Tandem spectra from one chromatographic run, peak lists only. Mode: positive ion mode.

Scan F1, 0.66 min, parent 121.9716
#1 116.9664: 100
#2 98.9560: 24
#3 80.9456: 94

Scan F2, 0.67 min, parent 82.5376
#1 80.0350: 100

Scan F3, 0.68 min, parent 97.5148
#1 90.9482: 28
#2 88.9530: 12
#3 86.0071: 100

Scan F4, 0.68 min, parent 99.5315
#1 97.0099: 25
#2 88.0047: 100
#3 87.0046: 6
#4 83.0861: 5
#5 81.0704: 23
#6 80.9456: 27

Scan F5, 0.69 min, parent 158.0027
#1 158.0028: 5
#2 125.0026: 100
#3 111.9685: 9
#4 106.9923: 95
#5 102.0917: 5
#6 97.0080: 31

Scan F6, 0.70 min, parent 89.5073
#1 87.0046: 100

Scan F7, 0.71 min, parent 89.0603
#1 87.0046: 100

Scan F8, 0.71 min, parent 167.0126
#1 149.0231: 14
#2 143.9982: 6
#3 143.9750: 22
#4 143.9656: 8
#5 141.9861: 5
#6 138.9859: 8
#7 125.9865: 7
#8 116.9664: 5
#9 115.9699: 11
#10 107.0859: 6
#11 102.9709: 9
#12 84.9602: 100

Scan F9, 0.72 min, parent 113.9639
#1 113.9639: 68
#2 108.9585: 5
#3 91.0578: 4
#4 90.9482: 100

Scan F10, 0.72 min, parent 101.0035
#1 98.0075: 22
#2 90.0012: 11
#3 89.0024: 62
#4 83.0496: 100
#5 82.9424: 26

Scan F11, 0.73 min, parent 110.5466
#1 105.0036: 6
#2 100.0248: 4
#3 97.0098: 14
#4 96.0097: 4
#5 93.0703: 6
#6 88.0046: 36
#7 87.0045: 100

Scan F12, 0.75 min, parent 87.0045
#1 87.0046: 100
#2 82.0333: 2

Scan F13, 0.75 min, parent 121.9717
#1 116.9664: 100
#2 98.9560: 24
#3 80.9456: 98

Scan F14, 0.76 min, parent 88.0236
#1 88.0220: 89
#2 86.0076: 100
#3 85.0074: 20

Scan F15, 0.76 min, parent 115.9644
#1 115.9632: 62
#2 113.9639: 8
#3 105.0391: 5
#4 97.9010: 5
#5 93.0371: 100
#6 92.9486: 56
#7 90.9480: 8
#8 88.0763: 27
#9 84.9601: 8

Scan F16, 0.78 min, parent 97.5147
#1 95.0120: 12
#2 90.9481: 23
#3 88.9527: 11
#4 86.0071: 100

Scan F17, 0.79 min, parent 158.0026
#1 125.0026: 100
#2 111.9688: 9
#3 106.9923: 90
#4 102.0919: 5
#5 97.0080: 26

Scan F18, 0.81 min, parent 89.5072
#1 87.0046: 100

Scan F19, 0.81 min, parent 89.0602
#1 87.0046: 100

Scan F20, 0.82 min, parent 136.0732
#1 136.0736: 100
#2 130.9817: 44
#3 117.9599: 14
#4 116.9663: 35
#5 108.0890: 8
#6 91.0547: 60
#7 90.9483: 8
#8 84.9605: 10

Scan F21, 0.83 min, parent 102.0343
#1 99.0059: 6
#2 97.0080: 100
#3 91.0011: 7
#4 88.0238: 10
#5 85.0292: 5
#6 84.0532: 7

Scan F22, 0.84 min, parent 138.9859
#1 138.9859: 72
#2 121.0287: 14
#3 116.9722: 8
#4 115.9703: 100
#5 97.9598: 13

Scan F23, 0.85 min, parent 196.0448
#1 173.0287: 41
#2 171.0129: 6
#3 153.9978: 4
#4 139.9821: 12
#5 116.9664: 100
#6 98.9559: 11
#7 80.9456: 8

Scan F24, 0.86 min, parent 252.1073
#1 229.0912: 100
#2 227.0756: 18
#3 209.0649: 7
#4 199.0443: 6
#5 195.0493: 6
#6 187.0443: 21
#7 185.0287: 7
#8 173.0287: 90
#9 171.0130: 22
#10 155.0178: 5
#11 142.9817: 5
#12 130.9818: 11
#13 116.9664: 89
#14 98.9559: 6
#15 80.9455: 4

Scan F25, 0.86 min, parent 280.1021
#1 257.0861: 7
#2 201.0236: 24
#3 144.9611: 100
#4 126.9506: 10
#5 116.9664: 23

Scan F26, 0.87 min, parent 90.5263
#1 88.0237: 52
#2 88.0048: 100
#3 84.9462: 10

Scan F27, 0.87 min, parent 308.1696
#1 285.1537: 100
#2 283.1381: 18
#3 281.1223: 7
#4 255.1064: 5
#5 251.1120: 18
#6 243.1069: 28
#7 241.0912: 6
#8 229.0912: 68
#9 227.0755: 16
#10 211.0806: 13
#11 209.0650: 15
#12 199.0444: 6
#13 187.0443: 12
#14 185.0287: 5
#15 173.0287: 59
#16 171.0131: 12
#17 130.9819: 6
#18 116.9664: 24

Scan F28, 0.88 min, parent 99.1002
#1 97.0100: 22
#2 96.0096: 8
#3 90.9482: 11
#4 88.0047: 65
#5 87.0046: 100
#6 81.0705: 53
#7 80.9455: 27

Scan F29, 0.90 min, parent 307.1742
#1 284.1579: 100
#2 282.1423: 18
#3 280.1267: 8
#4 254.1108: 5
#5 250.1159: 15
#6 242.1107: 25
#7 240.0969: 5
#8 228.0953: 61
#9 226.0797: 15
#10 210.0846: 13
#11 208.0689: 12
#12 194.9437: 15
#13 186.0479: 10
#14 184.0321: 5
#15 172.0324: 45
#16 171.0335: 5
#17 170.0170: 10
#18 115.9702: 23

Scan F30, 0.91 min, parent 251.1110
#1 228.0952: 100
#2 226.0796: 20
#3 224.0640: 4
#4 208.0695: 7
#5 194.9435: 11
#6 194.0535: 6
#7 186.0483: 17
#8 184.0328: 7
#9 172.0325: 94
#10 171.0336: 7
#11 170.0167: 19
#12 154.0219: 5
#13 152.0468: 6
#14 129.9856: 10
#15 115.9702: 92
#16 114.9710: 11
#17 97.9600: 7

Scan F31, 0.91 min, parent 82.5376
#1 80.5359: 29
#2 80.0350: 100

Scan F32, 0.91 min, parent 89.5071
#1 87.0046: 100

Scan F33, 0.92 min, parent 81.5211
#1 81.0704: 92
#2 81.0535: 12
#3 81.0176: 100

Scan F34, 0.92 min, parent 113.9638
#1 113.9639: 59
#2 108.9587: 6
#3 91.0579: 4
#4 90.9482: 100

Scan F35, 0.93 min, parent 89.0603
#1 87.0046: 100

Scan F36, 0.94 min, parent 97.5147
#1 95.0087: 5
#2 90.9482: 48
#3 88.9526: 6
#4 86.0072: 100

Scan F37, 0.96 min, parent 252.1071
#1 229.0912: 100
#2 227.0754: 18
#3 209.0652: 7
#4 199.0444: 5
#5 195.0493: 7
#6 187.0443: 19
#7 185.0285: 6
#8 173.0287: 90
#9 171.0130: 20
#10 142.9818: 4
#11 130.9818: 11
#12 116.9664: 76
#13 98.9559: 8
#14 80.9456: 5

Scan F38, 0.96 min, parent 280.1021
#1 257.0858: 8
#2 201.0235: 24
#3 144.9610: 100
#4 126.9506: 10
#5 116.9664: 21

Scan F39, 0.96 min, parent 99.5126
#1 97.0099: 45
#2 88.0048: 100
#3 87.0045: 10
#4 81.0705: 29
#5 80.9457: 18

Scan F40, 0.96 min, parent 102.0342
#1 100.0058: 7
#2 99.0063: 7
#3 97.0081: 100
#4 90.0011: 14
#5 88.0237: 41
#6 84.0532: 21

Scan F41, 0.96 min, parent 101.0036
#1 98.0077: 11
#2 89.0024: 45
#3 83.0497: 100
#4 82.9423: 5

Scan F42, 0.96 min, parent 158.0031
#1 158.0030: 4
#2 125.0027: 100
#3 111.9687: 12
#4 106.9923: 88
#5 102.0917: 6
#6 97.0080: 27

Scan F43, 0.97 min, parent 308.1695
#1 285.1536: 100
#2 283.1379: 16
#3 281.1223: 7
#4 255.1065: 7
#5 251.1119: 17
#6 243.1068: 28
#7 241.0916: 5
#8 229.0911: 66
#9 227.0754: 15
#10 211.0804: 12
#11 209.0647: 13
#12 201.0597: 5
#13 187.0444: 13
#14 185.0287: 5
#15 173.0286: 60
#16 171.0129: 12
#17 130.9819: 5
#18 116.9663: 24

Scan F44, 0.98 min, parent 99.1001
#1 97.0099: 25
#2 96.0097: 10
#3 90.9481: 14
#4 88.0046: 51
#5 87.0045: 100
#6 81.0704: 56
#7 80.9456: 50

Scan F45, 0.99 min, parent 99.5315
#1 97.0099: 37
#2 88.0047: 100
#3 87.0044: 7
#4 83.0857: 5
#5 81.0704: 23
#6 80.9456: 15

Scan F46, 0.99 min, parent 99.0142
#1 97.0099: 8
#2 96.0098: 6
#3 90.9482: 13
#4 88.0047: 26
#5 87.0045: 100
#6 81.0704: 23
#7 80.9456: 13

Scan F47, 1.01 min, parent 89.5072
#1 87.0046: 100

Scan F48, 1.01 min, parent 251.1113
#1 228.0953: 100
#2 226.0798: 22
#3 208.0686: 7
#4 198.0487: 7
#5 194.9432: 14
#6 194.0534: 6
#7 186.0484: 18
#8 184.0328: 6
#9 172.0325: 86
#10 171.0333: 6
#11 170.0168: 16
#12 152.0464: 4
#13 141.9855: 5
#14 129.9855: 12
#15 115.9702: 73
#16 114.9710: 9
#17 97.9599: 5

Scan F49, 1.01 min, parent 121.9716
#1 116.9664: 100
#2 98.9560: 25
#3 80.9456: 93

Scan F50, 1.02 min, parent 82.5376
#1 80.0349: 100

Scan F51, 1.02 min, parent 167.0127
#1 149.0234: 22
#2 143.9748: 10
#3 143.9650: 4
#4 125.9862: 12
#5 102.9708: 8
#6 84.9602: 100

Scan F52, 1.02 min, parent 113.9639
#1 113.9639: 61
#2 108.9586: 8
#3 91.0576: 4
#4 90.9482: 100

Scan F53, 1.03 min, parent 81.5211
#1 81.0704: 100
#2 81.0535: 27
#3 81.0176: 86

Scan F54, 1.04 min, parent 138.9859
#1 138.9859: 79
#2 128.9508: 6
#3 121.1013: 5
#4 121.0284: 40
#5 116.9723: 15
#6 115.9703: 100
#7 114.9710: 5
#8 113.9638: 5
#9 97.9596: 14
#10 93.0703: 6
#11 83.0496: 5

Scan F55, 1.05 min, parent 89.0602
#1 87.0045: 100

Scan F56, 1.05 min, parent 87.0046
#1 87.0922: 3
#2 87.0811: 4
#3 87.0446: 68
#4 87.0045: 100

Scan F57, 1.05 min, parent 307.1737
#1 284.1580: 100
#2 282.1422: 9
#3 280.1273: 9
#4 260.1915: 4
#5 250.1164: 17
#6 242.1098: 25
#7 228.0950: 66
#8 226.0800: 10
#9 210.0850: 8
#10 208.0688: 14
#11 194.9436: 32
#12 186.0483: 15
#13 172.0323: 46
#14 170.0172: 7
#15 129.9863: 4
#16 115.9703: 27

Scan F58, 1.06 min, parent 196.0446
#1 173.0286: 40
#2 171.0131: 6
#3 153.9976: 5
#4 139.9820: 11
#5 116.9663: 100
#6 98.9559: 12
#7 80.9455: 7

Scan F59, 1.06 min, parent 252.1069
#1 229.0911: 100
#2 227.0754: 18
#3 209.0649: 7
#4 199.0441: 6
#5 195.0493: 7
#6 187.0442: 21
#7 185.0285: 6
#8 173.0286: 91
#9 171.0129: 22
#10 142.9818: 5
#11 130.9817: 12
#12 116.9663: 92
#13 98.9559: 7
#14 80.9455: 5

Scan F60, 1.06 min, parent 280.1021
#1 257.0859: 7
#2 201.0234: 24
#3 144.9609: 100
#4 126.9505: 10
#5 116.9663: 23

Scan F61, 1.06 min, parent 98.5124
#1 96.0097: 5
#2 90.9483: 5
#3 87.0045: 100
#4 80.9457: 17

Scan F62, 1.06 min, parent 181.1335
#1 181.1336: 19
#2 163.0765: 5
#3 157.9731: 41
#4 157.9481: 5
#5 153.1380: 5
#6 142.9661: 10
#7 142.0607: 5
#8 141.9781: 7
#9 139.9821: 26
#10 139.9634: 38
#11 129.9788: 17
#12 124.0501: 5
#13 114.9711: 16
#14 111.9685: 100
#15 107.0855: 4
#16 84.9602: 4

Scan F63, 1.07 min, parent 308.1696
#1 285.1536: 100
#2 283.1380: 15
#3 281.1228: 7
#4 255.1069: 6
#5 251.1119: 16
#6 243.1069: 26
#7 229.0912: 63
#8 227.0755: 17
#9 211.0805: 12
#10 209.0650: 13
#11 201.0611: 4
#12 199.0445: 5
#13 187.0442: 13
#14 185.0283: 5
#15 173.0286: 60
#16 171.0129: 12
#17 130.9819: 5
#18 116.9663: 25

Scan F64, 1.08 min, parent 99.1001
#1 97.0099: 25
#2 96.0096: 6
#3 90.9481: 12
#4 88.0047: 63
#5 87.0045: 100
#6 81.0704: 58
#7 80.9456: 56

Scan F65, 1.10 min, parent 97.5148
#1 90.9481: 29
#2 88.9528: 7
#3 86.0072: 100

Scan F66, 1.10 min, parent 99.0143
#1 97.0099: 7
#2 96.0098: 5
#3 90.9481: 11
#4 88.0047: 22
#5 87.0046: 100
#6 81.0704: 27
#7 80.9456: 24

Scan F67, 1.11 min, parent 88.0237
#1 88.0221: 100
#2 86.0069: 56

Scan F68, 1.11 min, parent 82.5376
#1 80.9886: 10
#2 80.0349: 100

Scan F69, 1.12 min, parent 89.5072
#1 87.0045: 100

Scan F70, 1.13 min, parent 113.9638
#1 113.9639: 58
#2 108.9585: 6
#3 91.0579: 4
#4 90.9482: 100
#5 86.0605: 5

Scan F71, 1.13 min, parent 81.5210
#1 81.0705: 100
#2 81.0534: 48
#3 81.0459: 8
#4 81.0176: 100

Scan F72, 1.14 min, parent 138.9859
#1 138.9859: 75
#2 121.0286: 26
#3 116.9725: 9
#4 115.9703: 100
#5 97.9598: 12
#6 93.0703: 5

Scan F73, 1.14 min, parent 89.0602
#1 87.0045: 100

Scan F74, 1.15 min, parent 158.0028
#1 125.0026: 100
#2 111.9687: 12
#3 106.9922: 90
#4 102.0914: 6
#5 97.0080: 27

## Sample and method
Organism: Streptomyces albus
Instrument: Q Exactive
Preparation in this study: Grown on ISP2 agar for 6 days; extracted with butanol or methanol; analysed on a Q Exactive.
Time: 6 days
Medium: ISP2 agar
Strain: ATCC 21838
Project: Streptomyces albus ATCC 21838
